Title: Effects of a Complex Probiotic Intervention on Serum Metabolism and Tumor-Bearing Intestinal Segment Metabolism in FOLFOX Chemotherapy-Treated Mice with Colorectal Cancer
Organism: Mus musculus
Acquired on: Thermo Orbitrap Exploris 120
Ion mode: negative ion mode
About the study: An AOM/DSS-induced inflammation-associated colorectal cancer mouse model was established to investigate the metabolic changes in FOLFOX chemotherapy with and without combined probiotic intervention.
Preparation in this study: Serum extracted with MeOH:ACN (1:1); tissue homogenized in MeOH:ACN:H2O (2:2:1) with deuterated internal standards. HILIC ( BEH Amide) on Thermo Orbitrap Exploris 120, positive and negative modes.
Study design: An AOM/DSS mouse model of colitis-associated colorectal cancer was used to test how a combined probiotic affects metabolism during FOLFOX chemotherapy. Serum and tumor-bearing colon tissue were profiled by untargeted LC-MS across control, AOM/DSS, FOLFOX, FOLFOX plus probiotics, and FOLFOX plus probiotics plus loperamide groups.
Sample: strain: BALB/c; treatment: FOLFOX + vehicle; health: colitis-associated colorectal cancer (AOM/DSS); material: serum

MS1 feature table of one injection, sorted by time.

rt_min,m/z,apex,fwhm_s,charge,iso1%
2.64,365.088,1.2e5,5,-,-
2.64,374.144,1.1e5,5,-,-
2.64,432.090,1.1e5,3,-,-
2.64,112.040,1.0e5,26,-,-
2.64,154.036,9.6e4,6,-,-
2.64,241.038,9.0e4,3,-,-
2.64,291.094,8.8e4,5,-,-
2.64,333.058,8.5e4,3,-,-
2.64,237.973,6.7e4,3,-,-
2.64,208.118,6.3e4,3,-,-
2.64,158.045,6.2e4,5,-,-
2.64,313.169,6.0e4,3,-,-
2.64,217.061,5.5e4,5,-,-
2.64,269.087,5.4e4,3,-,-
2.64,263.058,5.3e4,3,-,-
2.64,365.119,4.9e4,3,-,-
2.64,232.064,4.9e4,10,-,-
2.64,135.031,4.7e4,11,-,-
2.64,379.067,4.7e4,3,-,-
2.64,364.092,3.8e4,3,-,-
2.65,215.032,6.7e5,6,-,-
2.65,208.028,4.2e5,7,1,8
2.65,252.062,3.0e5,7,1,13
2.65,165.033,2.3e5,3,-,-
2.65,217.029,2.3e5,6,-,-
2.65,188.082,2.0e5,6,-,-
2.65,439.192,1.8e5,3,-,-
2.65,304.012,1.7e5,3,-,-
2.65,410.146,1.6e5,3,-,-
2.65,277.073,1.5e5,6,-,-
2.65,209.066,1.3e5,5,-,-
2.65,147.029,7.8e4,7,-,-
2.65,267.082,7.8e4,4,-,-
2.65,114.019,5.8e4,9,-,-
2.65,191.092,5.7e4,3,-,-
2.65,154.062,5.5e4,4,-,-
2.65,473.237,5.0e4,4,-,-
2.65,173.048,4.8e4,3,-,-
2.65,409.149,4.5e4,3,-,-
2.65,194.045,3.7e4,10,-,-
2.66,176.092,1.1e6,3,-,-
2.66,437.213,9.5e5,3,-,-
2.66,398.165,7.7e5,3,1,17
2.66,428.176,3.2e5,3,-,-
2.66,283.029,3.1e5,3,-,-
2.66,303.080,2.9e5,3,-,-
2.66,185.012,2.2e5,3,-,-
2.66,481.202,2.1e5,3,-,-
2.66,193.035,2.0e5,4,-,-
2.66,150.022,2.0e5,3,-,-
2.66,88.040,1.8e5,5,-,-
2.66,457.235,1.7e5,10,1,27
2.66,497.197,1.6e5,3,-,-
2.66,247.165,1.5e5,3,-,-
2.66,207.077,1.5e5,4,-,-
2.66,300.105,1.4e5,3,-,-
2.66,102.056,1.4e5,5,-,-
2.66,254.079,1.3e5,3,-,-
2.66,384.198,1.2e5,3,-,-
2.66,321.080,1.1e5,3,-,-
2.66,337.094,9.0e4,4,-,-
2.66,190.050,8.5e4,3,-,-
2.66,387.140,7.6e4,3,-,-
2.66,285.093,6.5e4,4,-,-
2.66,324.092,6.4e4,6,-,-
2.66,251.078,5.6e4,7,-,-
2.66,113.035,5.5e4,11,-,-
2.66,282.032,5.2e4,3,-,-
2.66,183.077,4.2e4,7,-,-
2.67,281.098,1.4e6,3,1,10
2.67,322.076,3.7e5,3,-,-
2.67,635.282,3.5e5,2,-,-
2.67,397.114,2.9e5,6,-,-
2.67,188.092,1.9e5,7,-,-
2.67,406.151,1.9e5,3,-,-
2.67,128.071,1.8e5,3,-,-
2.67,313.039,9.7e4,3,-,-
2.67,199.058,8.7e4,9,-,-
2.67,396.118,8.0e4,6,-,-
2.67,394.101,4.1e4,10,-,-
2.68,146.045,2.9e5,3,-,-
2.68,336.135,1.2e5,3,-,-
2.68,143.991,7.9e4,9,-,-
2.68,219.977,7.7e4,7,-,-
2.68,481.235,6.6e4,13,-,-
2.68,303.071,6.5e4,3,-,-
2.68,354.102,5.0e4,7,-,-
2.68,381.083,3.7e4,5,-,-
2.69,332.153,2.5e5,3,-,-
2.69,245.042,2.2e5,5,-,-
2.69,236.004,3.8e4,7,-,-
2.70,272.061,1.0e6,5,1,8
2.70,203.045,2.0e5,6,-,-
2.70,159.056,1.1e5,14,-,-
2.70,229.007,1.0e5,5,-,-
2.70,311.222,9.9e4,3,-,-
2.70,425.123,5.2e4,3,-,-
2.70,443.114,4.1e4,3,-,-
2.71,299.072,6.3e5,4,1,9
2.71,433.235,3.0e5,11,1,22
2.71,230.103,2.0e5,3,-,-
2.71,409.235,7.4e4,10,-,-
2.71,303.093,7.2e4,6,-,-
2.73,330.137,1.5e5,3,-,-
2.73,171.040,7.1e4,4,-,-
2.73,370.078,6.0e4,10,-,-
2.73,225.926,5.6e4,3,-,-
2.74,209.948,7.8e5,4,1,14
2.74,240.098,1.3e5,20,-,-
2.74,134.894,9.7e4,8,-,-
2.74,132.091,7.9e4,4,-,-
2.75,267.009,6.6e5,5,-,-
2.75,488.003,3.9e5,3,-,-
2.75,472.029,3.3e5,3,-,-
2.75,282.983,1.3e5,4,-,-
2.75,356.097,1.1e5,3,-,-
2.75,503.977,1.0e5,3,-,-
2.75,419.115,8.1e4,3,-,-
2.75,468.170,6.9e4,3,-,-
2.75,445.011,4.7e4,3,-,-
2.75,572.981,4.4e4,3,-,-
2.75,194.905,4.3e4,3,-,-
2.75,204.013,4.2e4,6,-,-
2.76,165.005,1.8e6,5,1,6
2.76,116.035,1.8e6,3,-,-
2.76,387.052,1.7e6,4,1,12
2.76,160.061,9.2e5,3,-,-
2.76,403.026,8.6e5,4,1,11
2.76,461.126,6.9e5,6,1,18
2.76,608.046,6.4e5,3,1,17
2.76,259.012,6.1e5,3,-,-
2.76,592.073,6.0e5,3,1,18
2.76,295.154,2.5e5,3,-,-
2.76,74.024,2.1e5,3,-,-
2.76,445.131,2.0e5,5,-,-
2.76,624.020,1.8e5,3,-,-
2.76,813.067,1.4e5,3,-,-
2.76,463.038,9.8e4,4,-,-
2.76,396.118,9.1e4,3,-,-
2.76,349.050,8.2e4,5,-,-
2.76,411.093,4.6e4,4,-,-
2.76,409.034,4.5e4,3,-,-
2.77,141.016,2.1e6,6,-,-
2.77,369.120,1.9e6,3,1,12
2.77,181.071,1.1e6,5,1,5
2.77,244.066,5.1e5,4,-,-
2.77,368.123,4.8e5,4,-,-
2.77,229.118,4.5e5,3,-,-
2.77,277.072,4.5e5,3,-,-
2.77,397.114,3.1e5,3,-,-
2.77,235.081,2.7e5,3,-,-
2.77,340.020,2.1e5,5,-,-
2.77,340.124,1.7e5,3,-,-
2.77,259.129,1.5e5,3,-,-
2.77,276.077,1.2e5,3,-,-
2.77,227.128,1.1e5,5,-,-
2.77,339.055,7.7e4,3,-,-
2.77,337.093,7.2e4,3,-,-
2.77,469.055,6.7e4,5,-,-
2.77,239.989,5.9e4,3,-,-
2.77,425.009,5.7e4,4,-,-
2.77,291.990,5.5e4,3,-,-
2.77,545.040,5.2e4,3,-,-
2.77,126.905,4.8e4,7,-,-
2.77,121.999,3.9e4,3,-,-
2.78,71.014,1.8e6,2,-,-
2.78,143.034,1.8e6,2,-,-
2.78,126.019,1.5e6,3,-,-
2.78,179.020,9.1e5,4,1,6
2.78,201.025,8.9e5,35,-,-
2.78,103.035,5.3e5,6,-,-
2.78,144.066,4.4e5,3,-,-
2.78,96.020,4.2e5,7,-,-
2.78,328.121,3.6e5,3,-,-
2.78,264.034,1.9e5,5,-,-
2.78,142.050,1.7e5,4,-,-
2.78,296.098,1.6e5,4,-,-
2.78,572.125,1.1e5,3,-,-
2.78,133.050,7.1e4,7,-,-
2.78,112.015,6.6e4,7,-,-
2.78,485.029,5.9e4,3,-,-
2.78,567.031,4.4e4,3,-,-
2.79,310.150,1.0e6,5,1,13
2.79,130.050,1.0e6,3,-,-
2.79,232.118,6.0e5,3,-,-
2.79,183.028,4.7e5,7,-,-
2.79,310.113,2.6e5,2,-,-
2.79,229.144,1.7e5,5,-,-
2.79,339.091,1.6e5,5,-,-
2.79,235.973,1.5e5,36,-,-
2.79,541.264,1.4e5,2,-,-
2.79,537.232,1.3e5,3,-,-
2.79,205.028,1.3e5,4,-,-
2.79,422.023,1.3e5,5,-,-
2.79,313.169,1.2e5,4,-,-
2.79,463.092,1.2e5,5,-,-
2.79,219.047,1.1e5,7,-,-
2.79,246.074,8.5e4,5,-,-
2.79,226.057,8.1e4,3,-,-
2.79,245.059,6.8e4,10,-,-
2.79,184.061,6.4e4,3,-,-
2.79,102.019,6.2e4,7,-,-
2.79,140.023,5.7e4,5,-,-
2.79,111.031,5.6e4,5,-,-
2.79,335.108,5.2e4,6,-,-
2.79,127.948,4.9e4,5,-,-
2.79,127.026,4.6e4,3,-,-
2.79,236.970,4.0e4,15,-,-
2.79,280.008,3.8e4,4,-,-
2.79,281.927,3.7e4,6,-,-
2.81,269.087,2.0e6,6,1,10
2.81,314.064,1.7e6,5,1,13
2.81,217.047,8.2e5,4,-,-
2.81,208.028,6.0e5,7,1,12
2.81,243.098,5.8e5,3,-,-
2.81,298.069,4.5e5,5,-,-
2.81,281.087,2.6e5,5,-,-
2.81,156.052,2.3e5,5,-,-
2.81,179.045,1.8e5,4,-,-
2.81,192.029,1.8e5,3,-,-
2.81,285.070,1.7e5,4,-,-
2.81,225.061,1.6e5,5,-,-
2.81,300.066,1.6e5,5,-,-
2.81,283.097,1.5e5,4,-,-
2.81,275.053,1.1e5,3,-,-
2.81,362.094,1.1e5,3,-,-
2.81,267.232,1.0e5,45,-,-
2.81,321.066,9.1e4,5,-,-
2.81,196.061,8.7e4,3,-,-
2.81,383.145,8.6e4,4,-,-
2.81,293.048,7.9e4,7,-,-
2.81,321.079,7.1e4,4,-,-
2.81,335.133,6.9e4,5,-,-
2.81,226.986,6.8e4,12,-,-
2.81,374.991,4.9e4,4,-,-
2.81,153.016,4.8e4,4,-,-
2.81,282.032,4.8e4,4,-,-
2.81,110.024,4.7e4,5,-,-
2.81,282.082,4.7e4,3,-,-
2.82,278.087,1.3e6,5,1,13
2.82,344.134,8.6e5,5,1,17
2.82,359.118,6.6e5,4,1,13
2.82,181.059,4.1e5,10,-,-
2.82,73.029,3.6e5,10,-,-
2.82,87.020,3.1e5,4,-,-
2.82,267.082,3.1e5,4,-,-
2.82,129.019,2.5e5,12,-,-
2.82,283.029,2.4e5,6,-,-
2.82,179.066,2.1e5,7,-,-
2.82,205.052,1.9e5,6,-,-
2.82,151.006,1.7e5,7,-,-
2.82,115.040,1.7e5,13,-,-
2.82,265.068,1.5e5,7,-,-
2.82,115.003,1.4e5,11,-,-
2.82,381.007,1.4e5,3,-,-
2.82,285.100,1.3e5,5,-,-
2.82,225.112,1.3e5,4,-,-
2.82,307.083,1.2e5,7,-,-
2.82,175.024,1.1e5,5,-,-
2.82,292.085,9.1e4,3,-,-
2.82,398.121,8.4e4,7,-,-
2.82,222.061,8.4e4,9,-,-
2.82,297.082,7.2e4,3,-,-
2.82,171.102,6.9e4,59,-,-
2.82,325.161,6.9e4,3,-,-
2.82,459.295,6.8e4,4,-,-
2.82,140.035,6.8e4,5,-,-
2.82,385.115,6.7e4,5,-,-
2.82,337.053,6.5e4,5,-,-
2.82,335.079,6.2e4,7,-,-
2.82,163.061,5.8e4,7,-,-
2.82,297.279,5.7e4,14,-,-
2.82,261.058,5.6e4,4,-,-
2.82,307.263,4.7e4,39,-,-
2.82,247.012,3.8e4,5,-,-
2.83,324.092,9.1e5,11,-,-
2.83,546.171,8.3e5,5,-,-
2.83,82.029,4.6e5,11,-,-
2.83,260.077,4.5e5,5,-,-
2.83,147.066,3.9e5,3,-,-
2.83,311.061,3.4e5,5,-,-
2.83,309.093,3.4e5,5,-,-
2.83,129.030,3.2e5,5,-,-
2.83,130.998,3.2e5,5,-,-
2.83,117.019,3.1e5,7,-,-
2.83,193.035,2.9e5,11,-,-
2.83,254.015,2.4e5,3,-,-
2.83,299.005,2.2e5,5,-,-
2.83,283.067,1.9e5,12,-,-
2.83,179.064,1.7e5,5,-,-
2.83,268.066,1.6e5,4,-,-
2.83,253.055,1.4e5,3,-,-
2.83,473.238,1.4e5,5,-,-
2.83,388.035,1.3e5,4,-,-
2.83,82.954,1.2e5,7,-,-
2.83,333.006,1.1e5,2,-,-
2.83,243.048,1.1e5,4,-,-
2.83,300.038,9.0e4,4,-,-
2.83,86.024,8.9e4,11,-,-
2.83,174.992,8.4e4,31,-,-
2.83,235.045,8.0e4,3,-,-
2.83,509.038,8.0e4,3,-,-
2.83,396.982,6.9e4,3,-,-
2.83,422.114,6.2e4,3,-,-
2.83,327.071,5.8e4,6,-,-
2.83,72.993,5.7e4,4,-,-
2.83,223.019,5.3e4,4,-,-
2.83,299.097,5.0e4,3,-,-
2.83,158.988,4.4e4,33,-,-
2.84,126.002,5.7e5,3,-,-
2.84,235.118,5.2e5,3,-,-
2.84,306.032,4.1e5,3,-,-
2.84,105.037,3.4e5,16,-,-
2.84,423.124,2.3e5,5,-,-
2.84,150.039,2.1e5,3,-,-
2.84,302.071,1.9e5,6,-,-
2.84,391.064,1.8e5,3,-,-
2.84,132.867,1.5e5,6,-,-
2.84,220.995,9.8e4,17,-,-
2.84,410.094,9.4e4,4,-,-
2.84,402.088,8.2e4,11,-,-
2.84,136.862,7.8e4,3,-,-
2.84,186.076,5.0e4,7,-,-
2.84,84.951,4.8e4,5,-,-
2.85,79.957,5.7e5,2,-,-
2.85,281.066,2.7e5,2,-,-
2.85,179.107,1.9e5,3,-,-
2.85,223.097,1.4e5,3,-,-
2.85,157.025,1.1e5,3,-,-
2.85,100.040,9.6e4,9,-,-
2.85,285.270,9.0e4,38,-,-
2.85,253.092,6.8e4,5,-,-
2.85,457.135,5.9e4,6,-,-
2.85,365.088,5.5e4,6,-,-
2.86,215.103,1.2e6,3,1,9
2.86,771.059,4.7e5,5,-,-
2.86,225.087,4.5e5,3,-,-
2.86,646.046,3.4e5,5,-,-
2.86,203.022,1.5e5,28,-,-
2.86,381.083,1.0e5,5,-,-
2.86,201.087,8.4e4,5,-,-
2.86,426.128,7.8e4,9,-,-
2.86,408.043,5.0e4,5,-,-
2.87,137.035,1.8e6,3,-,-
2.87,415.144,1.7e6,3,1,19
2.87,387.106,5.6e5,6,1,16
2.87,423.130,5.3e5,3,-,-
2.87,278.980,3.8e5,6,-,-
2.87,93.045,2.5e5,3,-,-
2.87,181.000,2.1e5,7,-,-
2.87,422.134,1.6e5,3,-,-
2.87,425.109,1.1e5,7,-,-
2.87,331.011,1.1e5,5,-,-
2.87,955.578,1.1e5,3,-,-
2.87,395.098,1.0e5,7,-,-
2.87,307.045,1.0e5,5,-,-
2.87,1010.599,8.6e4,3,-,-
2.87,262.049,8.2e4,5,-,-
2.87,306.085,6.7e4,5,-,-
2.87,90.009,5.2e4,4,-,-
2.88,1124.120,2.2e6,3,1,58
2.88,125.006,1.3e6,5,-,-
2.88,1062.612,1.2e6,3,1,52
2.88,937.598,1.1e6,3,1,39
2.88,936.599,1.1e6,3,-,-
2.88,1061.613,1.1e6,3,-,-
2.88,874.593,8.0e5,3,1,75
2.88,303.232,7.8e5,87,1,26
2.88,1186.627,7.5e5,3,1,104
2.88,811.585,7.0e5,3,2,63
2.88,1124.621,6.6e5,3,2,193
2.88,1063.112,6.1e5,3,2,99
2.88,937.100,5.3e5,3,1,77
2.88,374.035,5.2e5,3,-,-
2.88,1062.114,5.0e5,3,-,-
2.88,999.607,4.2e5,3,-,-
2.88,1187.129,4.0e5,3,2,196
2.88,327.232,3.8e5,70,-,-
2.88,1127.119,2.8e5,3,-,-
2.88,1136.110,2.5e5,3,-,-
2.88,1073.602,2.1e5,3,-,-
2.88,97.122,1.7e5,3,-,-
2.88,266.018,1.6e5,5,-,-
2.88,1144.097,1.5e5,3,-,-
2.88,253.107,1.5e5,3,-,-
2.88,947.590,1.3e5,3,2,78
2.88,1198.618,1.3e5,3,2,81
2.88,81.953,1.2e5,4,-,-
2.88,1143.100,1.0e5,3,-,-
2.88,106.980,1.0e5,5,-,-
2.88,1074.105,1.0e5,3,-,-
2.88,1011.597,9.8e4,3,-,-
2.88,281.257,6.3e4,10,-,-
2.89,199.072,3.2e5,5,-,-
2.89,665.163,2.5e5,2,-,-
2.89,1011.097,1.8e5,3,-,-
2.89,474.108,1.5e5,4,-,-
2.89,1072.604,1.4e5,3,2,68
2.89,885.083,1.4e5,3,1,83
2.89,1018.083,1.3e5,3,-,-
